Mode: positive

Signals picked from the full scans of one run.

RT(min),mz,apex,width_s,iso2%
8.04,217.104,6.1e3,4,-
8.04,422.301,5.5e3,6,-
8.04,603.532,4.0e3,10,-
8.04,729.587,3.5e3,43,-
8.04,248.059,2.4e3,3,-
8.04,561.416,2.2e3,38,-
8.04,327.200,2.1e3,28,-
8.04,229.139,6.5e3,9,-
8.04,825.480,2.6e3,28,-
8.04,795.514,2.3e3,11,-
8.05,706.587,3.3e3,16,-
8.05,866.519,2.2e3,3,-
8.05,622.450,2.1e3,2,-
8.06,516.389,4.3e3,4,-
8.06,560.411,4.0e3,4,-
8.06,775.615,2.0e3,32,-
8.07,230.144,2.3e3,5,-
8.07,774.594,5.4e3,3,-
8.07,799.543,3.0e3,24,-
8.08,744.578,6.6e3,15,-
8.08,399.250,2.0e3,3,-
8.08,867.541,1.2e4,33,-
8.08,789.622,4.2e3,45,-
8.08,770.613,2.9e3,10,-
8.08,763.608,2.7e3,32,-
8.08,271.154,2.3e3,12,-
8.09,785.582,1.3e4,56,-
8.09,854.566,1.2e4,22,-
8.09,755.538,4.9e3,28,-
8.09,769.479,4.8e3,23,-
8.09,836.666,2.4e3,4,-
8.09,564.438,2.2e3,4,-
8.09,271.158,2.1e3,3,-
8.09,790.550,6.2e3,9,-
8.09,828.845,5.0e3,10,-
8.09,772.614,3.8e3,48,-
8.10,896.537,9.1e3,19,-
8.10,794.598,7.5e3,38,-
8.10,770.499,5.0e3,22,-
8.10,739.516,3.7e3,11,-
8.10,413.266,1.0e4,25,-
8.10,568.566,2.3e3,15,-
8.11,666.478,5.3e3,40,-
8.11,466.533,4.4e3,3,-
8.11,791.543,3.0e3,10,-
8.11,342.279,2.5e3,7,-
8.11,866.533,2.5e3,11,-
8.11,104.107,2.4e3,6,-
8.11,686.542,2.1e3,3,-
8.12,760.863,6.3e3,18,-
8.12,728.583,2.5e3,6,-
8.12,560.410,2.8e3,4,-
8.12,795.603,2.2e3,3,-
8.13,750.539,3.4e3,23,-
8.13,516.384,2.9e3,4,-
8.14,546.393,4.0e3,6,-
8.14,642.513,2.6e3,3,33
8.14,597.343,2.1e3,5,-
8.14,171.150,2.0e3,59,-
8.14,258.136,1.9e3,18,-
8.15,850.552,1.2e4,16,13
8.15,766.545,1.1e4,51,-
8.15,357.137,7.1e3,91,-
8.15,265.253,7.0e3,3,-
8.15,790.563,6.6e3,10,-
8.15,740.529,5.7e3,26,-
8.15,301.076,5.4e3,43,-
8.15,748.525,5.2e3,17,-
8.15,248.059,3.0e3,3,-
8.15,771.500,2.4e3,26,-
8.15,682.570,1.9e3,5,-
8.15,380.208,1.2e4,3,39
8.15,339.184,7.7e3,3,-
8.15,450.291,6.9e3,94,-
8.15,846.527,6.3e3,23,-
8.15,816.585,4.9e3,13,-
8.15,713.444,4.0e3,14,-
8.15,876.569,3.7e3,11,28
8.15,147.932,3.5e3,30,-
8.15,341.180,2.7e3,3,-
8.15,818.600,2.7e3,21,-
8.15,362.238,2.5e3,14,-
8.16,768.574,1.3e4,27,-
8.16,834.594,1.2e4,42,-
8.16,848.541,4.6e3,28,-
8.16,158.155,2.9e3,97,-
8.16,553.317,2.2e3,3,-
8.16,342.276,2.1e3,7,-
8.17,494.317,7.7e3,40,-
8.17,236.073,5.4e3,71,-
8.17,792.580,4.5e3,32,-
8.17,856.577,3.6e3,25,-
8.17,598.492,3.0e3,3,-
8.17,282.281,2.4e3,3,-
8.17,667.483,2.3e3,9,-
8.17,793.551,2.2e3,21,-
8.17,797.518,2.1e3,7,-
8.18,199.188,7.2e3,142,-
8.18,554.466,2.9e3,3,-
8.18,836.609,2.3e3,12,-
8.19,746.599,8.6e3,51,-
8.19,554.466,2.9e3,3,-
8.19,400.304,3.9e3,95,-
8.20,354.286,7.1e3,47,-
8.20,753.520,3.2e3,5,-
8.20,510.438,2.3e3,3,-
8.20,171.148,2.0e3,3,-
8.20,415.215,1.9e3,17,-
8.20,194.154,1.4e4,125,-
8.20,280.098,3.3e3,2,-
8.20,282.277,2.1e3,4,-
8.20,356.285,1.9e3,2,-
8.21,670.416,2.0e3,4,-
8.21,293.283,4.2e3,3,-
8.21,164.119,2.2e3,56,-
8.22,383.205,7.4e3,22,-
8.22,427.304,5.9e3,104,-
8.22,681.576,4.4e3,3,-
8.22,421.234,2.3e3,70,-
8.23,730.529,6.6e3,8,-
8.23,280.095,3.4e3,6,-
8.23,496.381,3.4e3,3,-
8.23,399.251,2.6e3,19,-
8.24,651.566,5.1e3,3,-
8.24,496.375,3.5e3,3,-
8.24,604.437,2.3e3,27,-
8.24,199.037,2.3e3,3,-
8.24,327.199,2.0e3,32,-
8.24,579.430,1.9e3,3,-
8.24,149.082,4.7e3,126,-
8.24,445.335,4.0e3,33,-
8.24,271.158,2.2e3,3,-
8.24,677.575,1.9e3,4,-
8.25,248.059,2.8e3,3,-
8.25,384.311,2.7e3,18,-
8.26,516.389,4.7e3,21,-
8.26,248.055,3.2e3,13,-
8.27,719.630,1.1e4,4,14
8.27,261.130,6.4e3,89,-
8.27,560.413,3.5e3,26,-
8.28,625.517,2.9e3,79,-
8.28,239.149,1.9e3,3,-
8.30,217.104,6.1e3,11,-
8.30,833.582,5.5e3,9,-
8.30,319.300,3.7e3,3,-
8.31,835.599,3.1e3,15,-
8.31,915.537,2.3e3,38,-
8.31,494.566,9.2e3,3,-
8.31,425.215,4.7e3,64,-
8.31,247.167,4.6e3,71,-
8.31,301.076,3.0e3,14,-
8.31,568.430,2.8e3,2,-
8.31,792.558,2.7e3,9,-
8.32,229.142,7.1e3,14,-
8.32,190.107,2.0e3,6,-
8.32,312.150,2.0e3,3,-
8.33,767.545,4.1e3,36,-
8.33,728.584,1.9e3,15,-
8.34,166.107,5.4e3,58,-
8.34,770.573,2.6e3,10,-
8.34,706.591,2.0e3,12,-
8.34,796.596,2.2e3,7,-
8.35,145.984,2.0e3,38,-
8.35,640.592,2.5e3,3,-
8.35,745.477,2.1e3,2,-
8.36,640.583,2.2e3,4,-
8.36,272.156,2.0e3,5,-
8.36,788.621,6.4e3,2,-
8.37,740.522,8.2e3,19,-
8.37,889.526,6.3e3,24,-
8.37,429.336,2.0e3,17,-
8.38,312.092,3.6e3,5,-
8.38,341.304,2.4e3,3,-
8.39,788.608,6.3e3,16,-
8.39,610.576,3.3e3,3,-
8.39,271.154,1.9e3,3,-
8.39,280.098,2.9e3,6,-
8.39,355.067,2.1e3,3,-
8.40,633.148,3.4e3,3,46
8.40,371.101,2.2e3,3,-
8.40,248.059,3.7e3,5,-
8.41,599.504,4.1e3,35,-
8.41,353.143,2.0e3,16,-
8.42,820.524,7.3e3,21,-
8.42,873.537,2.9e3,21,-
8.42,600.497,2.3e3,3,-
8.43,741.527,3.6e3,10,-
8.43,872.534,5.4e3,22,-
8.44,890.528,2.9e3,24,-
8.44,230.144,2.5e3,6,-
8.45,229.142,6.8e3,5,-
8.46,776.588,7.5e3,3,-
8.47,279.096,1.5e4,2,-
8.47,737.516,5.6e3,4,-
8.48,229.139,7.0e3,3,-
8.48,217.107,6.0e3,3,-
8.49,693.489,9.6e3,4,8
8.49,353.145,2.1e3,28,-
8.49,292.114,2.0e3,8,-
8.50,324.326,1.9e3,3,-
8.51,478.333,9.9e3,1,-
8.51,312.329,9.6e3,2,-
8.51,366.377,7.6e3,1,-
8.51,280.099,6.2e3,3,-
8.51,393.212,6.0e3,2,-
8.51,316.932,4.6e3,2,-
8.51,167.995,4.3e3,2,-
8.51,285.302,3.6e3,2,-
8.51,382.318,3.2e3,25,-
8.51,132.057,3.1e3,1,-
8.51,122.097,2.4e3,65,-
8.51,721.642,3.0e3,5,-
8.51,867.540,2.5e3,16,-
8.51,284.295,2.0e3,18,-
8.51,774.614,2.0e3,11,-
8.52,471.333,4.8e3,81,-
8.52,672.537,2.4e3,4,-
8.52,628.512,4.1e3,4,-
8.53,744.557,8.6e3,21,-
8.53,512.428,6.9e3,4,8
8.53,584.488,6.1e3,4,-
8.53,540.461,5.4e3,4,-
8.53,383.278,4.1e3,9,-
8.53,904.474,2.0e3,24,-
8.53,522.598,1.1e4,4,8
8.53,473.362,7.0e3,5,-
8.53,427.303,6.0e3,25,-
8.54,217.104,5.6e3,4,-
8.54,271.154,2.5e3,7,-
8.55,708.504,1.5e4,11,11
8.56,229.142,7.0e3,5,-
8.56,516.383,3.1e3,2,-
8.57,218.151,2.2e3,18,-
8.57,833.580,2.1e3,11,-
8.58,354.285,4.7e3,23,-
8.58,607.389,2.5e3,10,-
8.59,516.391,2.7e3,3,-
8.59,218.148,2.0e3,2,-
8.59,685.437,6.7e3,12,-
8.60,413.474,1.3e4,2,-
8.60,149.023,1.1e4,4,-
8.60,429.240,6.3e3,3,-
8.60,121.028,3.5e3,4,-
8.60,167.033,3.5e3,4,-
8.60,271.158,2.2e3,5,-
8.60,606.439,2.1e3,6,-
8.60,177.114,1.9e3,71,-
8.61,393.298,3.9e3,3,-
8.61,638.605,3.2e3,4,-
8.61,689.550,1.9e3,2,-
8.62,190.109,2.5e3,24,-
8.63,280.095,3.1e3,10,-
8.63,229.139,7.1e3,6,-
8.63,164.118,2.4e3,42,-
8.64,280.098,3.0e3,4,-
8.64,516.384,2.4e3,12,-
8.64,217.104,6.0e3,8,-
8.65,792.587,2.2e3,8,-
8.66,230.141,2.4e3,3,-
8.67,248.055,4.2e3,11,-
8.67,833.589,1.9e3,6,-
8.67,459.302,8.8e3,3,7
8.67,504.362,4.5e3,3,9
8.67,481.283,3.3e3,3,-
8.68,403.239,3.5e3,3,-
8.68,306.133,2.2e3,14,-
8.68,471.329,2.1e3,5,-
8.68,689.558,2.1e3,3,-
8.68,126.067,1.8e3,32,-
8.70,139.097,1.9e3,26,-
8.71,766.571,6.4e3,10,-
8.71,217.107,6.4e3,2,-
8.72,516.391,2.2e3,3,-
8.72,689.550,2.1e3,8,-
8.73,229.139,6.6e3,8,-
8.73,767.574,2.6e3,9,-
8.74,689.558,1.9e3,3,-
8.75,166.107,5.1e3,2,-
8.75,248.055,3.8e3,24,-
8.75,220.023,4.9e3,5,-
8.76,303.305,5.7e3,3,-
8.76,383.204,3.2e3,30,-
8.76,282.277,2.6e3,3,-
8.76,268.264,2.0e3,2,-
8.77,270.279,2.7e3,25,-
8.77,282.281,2.6e3,4,-
8.77,268.261,2.1e3,3,-
8.78,550.628,6.4e3,5,-
8.80,301.075,1.9e3,8,-
8.81,734.566,3.4e3,68,-
8.82,754.534,6.1e3,17,-
8.82,733.553,6.2e3,16,-
8.84,312.325,1.1e4,4,-
8.85,184.988,1.9e3,7,-
8.87,226.157,1.9e3,4,-
8.87,217.104,5.5e3,13,-
8.88,441.297,4.8e3,6,-
8.88,419.313,3.5e3,2,-
8.89,427.311,1.9e3,2,-
8.90,220.023,4.3e3,4,-
8.92,226.157,2.3e3,4,-
8.92,279.092,7.9e3,14,-
8.92,229.139,5.3e3,4,-
8.93,166.102,4.1e3,5,-
8.96,229.142,5.1e3,4,-
8.97,520.509,6.2e3,7,8
8.97,560.503,2.6e3,4,-
9.00,209.203,1.5e4,2,-
9.00,280.099,7.1e3,2,-
9.00,310.312,6.7e3,2,-
9.00,167.995,4.7e3,1,-
9.00,316.931,3.1e3,2,-
9.00,382.315,3.1e3,1,-
9.00,270.049,2.4e3,2,-
9.00,179.067,2.3e3,2,-
9.00,264.271,1.9e3,2,-
9.02,217.107,5.2e3,7,-
9.02,236.073,3.2e3,8,-
9.02,229.142,5.7e3,6,-
9.02,166.103,4.2e3,6,-
9.02,226.160,3.1e3,3,-
9.02,354.282,2.7e3,25,-
9.02,102.093,2.3e3,6,-
9.04,147.932,4.4e3,77,-
9.08,149.931,4.8e3,102,-
9.15,270.282,2.8e3,2,-
9.16,229.139,5.1e3,5,-
9.16,248.055,3.6e3,13,-
9.19,270.279,3.1e3,21,-
9.22,229.142,5.4e3,3,-
9.22,220.026,4.8e3,19,-
9.26,166.106,4.7e3,10,-
9.27,279.096,7.0e3,3,-
9.27,354.289,2.1e3,4,-
9.28,166.102,4.9e3,3,-
9.29,270.282,2.7e3,3,-
9.32,366.373,3.7e3,4,-
9.32,248.059,3.5e3,3,-
9.34,166.103,4.5e3,3,-
9.35,236.073,3.4e3,19,-
9.35,100.076,2.2e3,87,-
9.35,340.356,2.0e3,4,-
9.38,217.104,6.6e3,11,-
9.38,236.070,3.4e3,4,-
9.43,229.142,6.1e3,3,-
9.44,139.097,1.9e3,25,-
9.44,236.073,3.8e3,3,-
9.44,354.288,1.9e3,6,-
9.46,230.144,2.1e3,1,-
9.47,229.139,6.3e3,2,-
9.47,236.070,3.5e3,2,-
9.50,332.334,1.2e4,2,-
9.50,141.001,7.6e3,1,-
9.50,280.100,6.8e3,2,-
9.50,366.377,5.1e3,3,-
9.50,132.055,4.5e3,3,-
9.50,316.932,3.8e3,2,-
9.50,382.315,2.7e3,2,-
9.51,218.151,2.3e3,37,-
9.52,236.073,4.7e3,11,-
9.52,756.549,2.1e3,40,-
9.52,354.282,2.1e3,13,-
9.53,229.142,7.4e3,5,-
9.54,230.141,2.2e3,4,-
9.57,569.364,8.9e3,4,16
9.57,553.628,1.6e4,2,-
9.57,531.642,2.7e3,2,-
9.60,230.141,2.2e3,3,-
9.66,354.287,2.0e3,6,-
9.67,236.070,3.6e3,2,-
9.71,217.104,9.2e3,18,-
9.73,280.098,2.2e3,6,-
9.74,229.142,8.2e3,7,-
9.77,429.370,3.2e3,6,-
9.77,230.141,2.3e3,5,-
9.77,354.282,2.0e3,17,-
9.77,220.026,4.9e3,3,-
9.77,247.167,2.3e3,21,-
9.80,756.545,1.9e3,10,-
9.80,280.095,2.0e3,15,-
9.80,133.074,1.9e3,8,-
9.86,220.026,4.8e3,4,-
9.87,230.144,2.5e3,3,-
9.87,280.098,1.9e3,2,-
9.91,416.363,3.4e3,4,-
9.91,190.107,2.3e3,36,-
9.95,738.548,1.1e4,5,-
9.96,783.562,3.5e3,6,-
9.98,190.110,2.2e3,3,-
10.00,332.334,1.1e4,3,-
10.00,280.100,7.4e3,1,-
10.00,167.995,5.2e3,3,-
10.00,316.932,5.1e3,2,-
10.00,133.064,3.3e3,2,-
10.00,318.928,2.3e3,2,-
10.00,122.096,2.1e3,56,-
10.00,302.079,2.1e3,2,-
10.01,848.538,2.5e3,53,-
10.01,133.072,1.9e3,3,-
10.01,229.139,9.4e3,29,-
